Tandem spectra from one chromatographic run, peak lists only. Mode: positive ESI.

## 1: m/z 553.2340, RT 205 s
INTENSE (> 20 %): m/z 553.2416
MODERATE (5–20 %): m/z 225.0390,403.8732,409.1969,221.0831,535.3326,251.1558,135.0894,111.0588,267.1112,266.1284,519.2285,550.9048,234.0756

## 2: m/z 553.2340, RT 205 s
INTENSE (> 20 %): m/z 310.1196,537.7275,423.1122,434.0401,490.1972,345.1163,416.0151,326.9763,472.0989,261.0843,473.0919,136.0790,365.1335,442.1379

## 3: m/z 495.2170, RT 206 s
INTENSE (> 20 %): m/z 495.2171,132.1102,369.0867,178.0614,449.1770,357.0495,225.0974,411.2048,334.0378,132.1030,301.0834,263.0875,335.1644,417.8138

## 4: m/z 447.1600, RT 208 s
INTENSE (> 20 %): m/z 137.0994,346.2210,405.8137,234.1648,389.1826,305.0793,213.1196,97.0350,173.0602,388.1284,383.2136,261.0679,335.1341,368.2213

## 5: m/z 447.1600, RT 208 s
INTENSE (> 20 %): m/z 404.1202,403.1525,389.1899,201.1337,274.1592,163.1167,431.2667,243.0713,154.0064,260.1031,372.2669,243.0511,244.0947,253.1440

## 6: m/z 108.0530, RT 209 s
INTENSE (> 20 %): m/z 93.0571,92.0570,92.0480,106.0642,67.0442
MODERATE (5–20 %): m/z 94.0627,66.0499,68.9782,80.0543,81.0450,77.0329,65.0382

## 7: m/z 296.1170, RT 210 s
INTENSE (> 20 %): m/z 125.0228,172.1321,172.1438,81.0332
MODERATE (5–20 %): m/z 173.1099,221.9823,209.1130,203.9764,221.9955,233.1803,137.0596,90.0555,179.0688,209.0464

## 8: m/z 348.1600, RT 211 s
INTENSE (> 20 %): m/z 302.1827,136.0875,271.0906,250.1536,232.1003,113.0435,220.8640,181.0955,331.1070,93.0729,138.1295,181.0790,163.0827,313.1236

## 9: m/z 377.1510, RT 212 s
INTENSE (> 20 %): m/z 171.1159,228.1827,238.0723,276.1318,346.1155,231.0852,224.1059,285.1320,202.0528,204.0380,232.1040,308.1049,334.1901,109.1014

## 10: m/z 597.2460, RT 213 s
INTENSE (> 20 %): m/z 306.9531,227.0928,496.1458,528.1867,377.1304,535.2202,548.7799,337.1156,557.9253,365.1090,395.2699,470.3820,515.2108,215.1397

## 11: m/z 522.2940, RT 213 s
INTENSE (> 20 %): m/z 461.2551,111.0403,272.1204,315.1487,424.2293,173.0440,463.1932,298.1197,352.1982,249.0835,141.0553,355.1045,489.2602,156.0943

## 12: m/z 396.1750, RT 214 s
INTENSE (> 20 %): m/z 84.0838,84.0784,144.1024,215.1162,174.1338,201.0624,267.1858,225.0806,223.1061,187.0558,128.1062,135.0763,225.0037,145.0584

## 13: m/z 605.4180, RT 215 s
INTENSE (> 20 %): m/z 249.0516,468.1696,347.0795,504.3881,434.0995,588.2103,369.1431,521.3627,562.1191,215.0430,329.0982,413.0363,584.2150,338.1099

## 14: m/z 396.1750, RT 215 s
INTENSE (> 20 %): m/z 84.0843,91.0556,378.2482,144.1060,126.0964,253.0995,288.1443,145.0561,128.1502,251.1176,112.0812,208.1307,70.0701,127.0393

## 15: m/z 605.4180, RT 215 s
INTENSE (> 20 %): m/z 247.1302,399.1157,591.9457,570.0737,460.1784,339.1468,348.2040,298.0258,201.1219,173.0125,497.5598,444.1577,541.9737,500.2000

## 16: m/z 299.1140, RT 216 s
INTENSE (> 20 %): m/z 129.0464,217.0628,139.0126,150.9710,83.0883,217.0778,210.0685,226.1724
MODERATE (5–20 %): m/z 112.1135,206.1528,112.0284,58.0662,84.0852,138.1238

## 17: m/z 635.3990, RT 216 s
INTENSE (> 20 %): m/z 621.6539,394.2511,591.1671,619.3544,549.2285,264.9803,389.0662,571.2285,590.2329,618.3773,330.1553,381.1071,415.2365,407.2699

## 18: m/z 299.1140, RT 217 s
INTENSE (> 20 %): m/z 129.0493,148.1307
MODERATE (5–20 %): m/z 170.0707,152.1413,141.0493,172.1410,141.1169,171.0624,250.1118,281.1384,212.9936,165.0179,142.0491,256.0493

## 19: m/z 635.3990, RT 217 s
INTENSE (> 20 %): m/z 635.3981,594.6302,140.0740
MODERATE (5–20 %): m/z 411.0923,591.1583,487.1888,614.5361,624.3069,264.1167,267.0797,414.1734,342.1410,169.9261,272.1918

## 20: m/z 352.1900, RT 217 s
INTENSE (> 20 %): m/z 293.1846,133.9845,109.0909,113.0698,250.0411,181.0203,179.0775,92.0611,159.0577,247.0620,267.1455,172.1150,145.0548,197.0419

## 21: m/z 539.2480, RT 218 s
INTENSE (> 20 %): m/z 392.8582,202.0526,523.2319,323.2091,374.7061,193.0987,342.2055,450.1183,382.1681,249.0958,393.1222,496.0283,279.0942,466.2022

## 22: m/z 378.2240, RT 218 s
INTENSE (> 20 %): m/z 250.2078,176.9567,378.2292,191.0967,121.9839,160.9994,166.0574,222.1067,121.0282,222.1189,284.1744,306.1943,178.0315,146.1273

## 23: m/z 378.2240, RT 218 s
INTENSE (> 20 %): m/z 250.2143,289.1245,223.1412,250.2288,136.0807,323.0199,233.1149,232.0920,205.1399,149.0244,208.0958,223.1558,254.1230,314.1380

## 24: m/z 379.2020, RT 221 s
INTENSE (> 20 %): m/z 223.1463,179.0821,235.1420,179.0755,379.2043,167.0829,223.1349
MODERATE (5–20 %): m/z 281.1562,317.1210,106.9755,188.0475,270.0936,232.0274,298.1282

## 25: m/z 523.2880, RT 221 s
INTENSE (> 20 %): m/z 104.1153,86.0995,377.1390,373.1541,340.2466,184.0717,185.1261,261.0774,352.0828,482.0134,183.1497,275.1059,362.1610,283.1141

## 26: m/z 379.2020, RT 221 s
INTENSE (> 20 %): m/z 235.1428,379.2018,179.0789,167.0789,223.1413,304.1768,179.0906,241.0792,142.0726,316.2335,236.1508,129.0365
MODERATE (5–20 %): m/z 213.0467,233.0670

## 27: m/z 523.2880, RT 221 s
INTENSE (> 20 %): m/z 340.2531,249.1699,379.2691,464.2380,388.1123,295.1114,185.0770,341.2608,465.2309,344.2569,506.2706,431.2006,505.3079,283.1109

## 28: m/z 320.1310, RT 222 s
INTENSE (> 20 %): m/z 174.0550,159.0310,159.0403
MODERATE (5–20 %): m/z 160.0422,274.1411,246.1970,192.1236,238.1075,143.0366,143.0458,215.0726,120.0815,280.1211,118.0662

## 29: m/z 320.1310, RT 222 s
INTENSE (> 20 %): m/z 174.0560,159.0319
MODERATE (5–20 %): m/z 316.2285,239.1690,98.9908,220.1069,131.0381,128.0536,143.0333,230.9857,117.0665,239.1065,217.0798,119.0518

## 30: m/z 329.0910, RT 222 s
INTENSE (> 20 %): m/z 301.1243,144.1139,162.0740,301.1366,135.0540,287.1152,197.0223,283.0947,120.0807,169.0833,269.0969,302.1413,302.1310,248.0970

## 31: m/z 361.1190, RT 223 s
INTENSE (> 20 %): m/z 303.1410,317.1244,275.1162,187.0675,343.1409,202.1304,91.0547,321.1291,343.2071,317.1662,85.0429,180.0697,149.0637,204.0746

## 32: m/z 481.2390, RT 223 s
INTENSE (> 20 %): m/z 337.2189,239.2296,264.1263,385.1101,212.0760,302.1508,347.0904,464.1906,438.2467,157.0661,229.1168,421.2824,438.2292,204.1000

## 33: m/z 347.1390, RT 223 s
INTENSE (> 20 %): m/z 303.1409,135.0808,188.1612,265.1635,149.0512,247.1202,163.1245,83.0865,122.0428,81.0735,284.0793,193.0463,223.1352,264.0915

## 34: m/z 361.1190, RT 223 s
INTENSE (> 20 %): m/z 173.0797,285.1804,269.1107,248.9953,245.1747,303.1313,179.0390,262.1325,182.0602,176.0544,251.1109,219.0086,308.1669,303.1557

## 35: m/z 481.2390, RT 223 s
INTENSE (> 20 %): m/z 211.1154,296.0096,323.1725,435.2399,307.0616,438.2383,127.0720,352.6727,354.2328,463.2557,171.1409,279.0395,212.0745,307.2360

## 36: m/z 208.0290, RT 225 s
INTENSE (> 20 %): m/z 84.9601,132.0478
MODERATE (5–20 %): m/z 133.0520,104.0535,132.0403,105.0565,132.0542
FAINT (≤ 5 %): m/z 122.0557,114.0276,149.0454,106.0434,180.0512,94.0504,133.0622

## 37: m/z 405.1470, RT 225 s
INTENSE (> 20 %): m/z 236.1033,347.1703,231.0844,195.1396,276.1168,346.1307,230.0070,392.1875,119.0927,360.0965,396.1354,208.0491,260.1706,191.0389

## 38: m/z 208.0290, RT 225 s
INTENSE (> 20 %): m/z 84.9603
MODERATE (5–20 %): m/z 133.0515,132.0470,132.0398,104.0473
FAINT (≤ 5 %): m/z 160.0495,149.0965,177.0443,160.0433,126.0564,103.0504,107.0506,131.0406,104.0550

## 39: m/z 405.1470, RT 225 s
INTENSE (> 20 %): m/z 397.7612,176.1194,347.1674,287.1532,369.1723,361.1516,375.6725,191.1359,373.2201,186.1026,277.0998,300.9753,309.1403,379.0040

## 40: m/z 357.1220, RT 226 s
INTENSE (> 20 %): m/z 195.0991
MODERATE (5–20 %): m/z 190.0953,289.1570,275.0377,174.0944,196.1064,89.0658,206.0859,227.0610,185.0400,295.1631,147.0406,156.0541,130.0580

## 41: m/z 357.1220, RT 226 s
INTENSE (> 20 %): m/z 195.1011
MODERATE (5–20 %): m/z 196.1052,139.1114,298.2136,198.0665,242.0503,295.1057,155.1022,114.0853,277.1065,213.1131,303.1432,114.0456,149.0475

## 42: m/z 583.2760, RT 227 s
INTENSE (> 20 %): m/z 583.2775
MODERATE (5–20 %): m/z 358.2748,86.0980,203.1220,67.0572,517.6964,199.1455,235.1377,266.0913,124.1211,308.1288,337.2119,348.6754,580.1350

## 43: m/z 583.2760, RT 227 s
INTENSE (> 20 %): m/z 136.0816,559.2812,568.6201,230.2364,498.2067,317.0650,441.7310,217.0578,457.1559,519.8103,259.0038,335.1633,409.0161,370.1985

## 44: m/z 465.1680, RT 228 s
INTENSE (> 20 %): m/z 315.0606,407.1944,120.0761,253.0505,363.1750,338.2066,393.2851,303.0075,182.0909,422.2332,210.0489,258.1729,448.2840,136.0825

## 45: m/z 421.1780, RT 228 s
INTENSE (> 20 %): m/z 421.1730,119.0668,322.1687,235.0642,312.1411,139.9236,338.0550,289.1327,403.1000,117.0646,184.0897,381.9700,130.0956,263.9813

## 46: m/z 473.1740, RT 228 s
INTENSE (> 20 %): m/z 181.0797,345.1231,261.1361,414.2750,345.2250,140.0606,204.0797,309.0621,211.0266,389.1027,166.0815,188.0578,245.0914,429.1965

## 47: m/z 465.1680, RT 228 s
INTENSE (> 20 %): m/z 406.2673,449.2285,197.1395,293.1790,223.0361,407.1913,408.2073,165.1076,382.2165,232.1118,120.0837,226.0869,316.0596,186.0527

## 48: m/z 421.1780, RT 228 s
INTENSE (> 20 %): m/z 386.2387,280.0927,322.1724,319.1253,275.1286,323.1505,236.1073,290.1924,309.0639,127.0776,102.0927,229.1385,117.0655,329.1357

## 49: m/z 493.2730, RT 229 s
INTENSE (> 20 %): m/z 379.2685
MODERATE (5–20 %): m/z 379.2892,122.0237,225.0747,127.0485,266.0628,401.9811,140.0381,486.7364,173.0379,477.1672,380.2534,380.2828,122.0306

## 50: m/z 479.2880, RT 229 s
INTENSE (> 20 %): m/z 236.9993,205.0723,397.1438,264.1592,186.0814,112.1133,357.1736,411.0935,157.1330,235.1584,352.2249,291.1014,140.0524,461.2257

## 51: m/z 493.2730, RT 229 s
INTENSE (> 20 %): m/z 379.2684,380.2738
MODERATE (5–20 %): m/z 266.0748,140.0380,293.1041,487.4814,433.2757,210.1591,122.0239,127.0459,263.1408,225.0753,302.0980,127.0375

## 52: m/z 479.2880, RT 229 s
INTENSE (> 20 %): m/z 372.2172,462.1792,403.7303,191.1223,266.0115,242.1425,138.1148,156.0741,435.2610,175.0586,253.1547,219.1389,149.0913,205.1251

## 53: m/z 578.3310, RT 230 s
INTENSE (> 20 %): m/z 564.7230,301.0753,287.0880,473.1786,389.1458,528.2562,561.3224,270.1508,418.1522,561.1147,562.2601,540.1531,444.3495,178.1182

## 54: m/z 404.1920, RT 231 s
INTENSE (> 20 %): m/z 126.0582,316.9243,208.1367,386.2199,387.2126,208.1266,275.1076,171.0750,368.2077,323.0771,206.1157,261.1253,215.0391,386.2370

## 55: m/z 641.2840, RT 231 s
INTENSE (> 20 %): m/z 380.1099,223.1427,561.2529,597.4493,281.2627,401.0698,366.0329,449.2957,451.1149,585.1539,443.1633,477.1676,597.2147,632.3328

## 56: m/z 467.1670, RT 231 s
INTENSE (> 20 %): m/z 425.1479,456.0996,409.2036,340.0559,288.2326,112.0584,348.2291,123.0873,432.2840,407.2605,167.0917,174.0503,207.0633,409.2258

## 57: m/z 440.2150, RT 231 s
INTENSE (> 20 %): m/z 116.0732,325.1785,259.7091,395.1231,129.1152,351.0815,227.1759,338.1157,423.2021,87.0481,112.0851,244.1003,353.1548,357.2879

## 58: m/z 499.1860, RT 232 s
INTENSE (> 20 %): m/z 453.2008,125.1006
MODERATE (5–20 %): m/z 378.1206,175.0879,133.0921,201.0626,289.0890,348.1702,316.1550,454.2303,273.1695,454.2000,259.1350,346.1643

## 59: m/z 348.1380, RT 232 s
INTENSE (> 20 %): m/z 174.0553,159.0314,87.0791
MODERATE (5–20 %): m/z 86.0718,201.0964
FAINT (≤ 5 %): m/z 175.0578,112.0868,70.0656

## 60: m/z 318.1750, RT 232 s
INTENSE (> 20 %): m/z 236.1316,237.1302
MODERATE (5–20 %): m/z 218.1266,190.1202,166.0190,219.1536,273.2041,108.0922,148.1151,274.1461,318.1779,191.1135,256.1376,282.0378

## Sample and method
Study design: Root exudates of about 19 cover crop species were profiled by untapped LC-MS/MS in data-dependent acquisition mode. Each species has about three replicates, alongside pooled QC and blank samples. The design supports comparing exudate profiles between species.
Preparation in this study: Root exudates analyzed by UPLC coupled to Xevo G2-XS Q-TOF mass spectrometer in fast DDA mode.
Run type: pooled QC
Data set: CoverCrop RootExudates LCMS/MS DDA
